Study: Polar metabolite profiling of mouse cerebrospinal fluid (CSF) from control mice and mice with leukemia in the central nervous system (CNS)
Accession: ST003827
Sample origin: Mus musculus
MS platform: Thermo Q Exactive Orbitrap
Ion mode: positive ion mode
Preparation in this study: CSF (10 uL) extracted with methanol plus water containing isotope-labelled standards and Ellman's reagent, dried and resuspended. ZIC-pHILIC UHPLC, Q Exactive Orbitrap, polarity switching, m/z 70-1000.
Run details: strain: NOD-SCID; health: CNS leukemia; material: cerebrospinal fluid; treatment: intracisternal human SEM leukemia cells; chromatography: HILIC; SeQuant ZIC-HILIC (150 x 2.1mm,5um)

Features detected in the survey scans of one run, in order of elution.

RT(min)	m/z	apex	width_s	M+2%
17.82	306.857	1.3e6	21	-
17.82	180.964	3.9e5	27	-
17.82	518.785	3.0e5	22	-
17.82	562.774	1.9e5	11	-
17.82	484.894	1.6e5	19	-
17.82	122.945	1.5e5	14	-
17.84	266.865	1.8e6	21	-
17.84	162.899	4.9e5	21	-
17.84	94.929	4.4e5	21	-
17.87	440.942	9.4e5	6	-
17.87	251.054	2.0e5	32	-
17.90	200.893	6.8e5	16	-
17.90	186.196	2.2e5	109	-
17.92	140.971	4.2e5	39	-
17.92	144.138	3.4e5	114	-
17.92	243.980	2.2e5	16	-
17.92	282.838	1.5e5	13	-
17.92	176.875	1.4e5	16	-
17.92	198.922	1.3e5	16	-
17.95	144.065	4.9e5	8	-
17.95	252.048	2.3e5	42	-
17.95	70.065	1.5e5	85	-
17.95	210.088	1.4e5	26	-
18.03	141.138	7.6e5	111	-
18.06	132.076	8.1e5	10	-
18.06	189.086	1.7e5	10	-
18.06	157.170	1.3e5	114	-
18.09	135.101	1.1e6	137	-
18.09	440.942	1.0e6	7	-
18.09	203.102	6.8e5	10	-
18.09	249.107	3.1e5	7	-
18.09	231.097	2.9e5	10	-
18.09	147.076	2.0e5	15	-
18.09	175.118	1.6e5	10	-
18.09	219.097	1.5e5	13	-
18.17	158.165	4.8e5	121	-
18.17	421.172	1.3e5	41	-
18.19	156.149	1.6e5	126	-
18.19	332.161	1.4e5	34	-
18.22	87.091	1.2e6	101	-
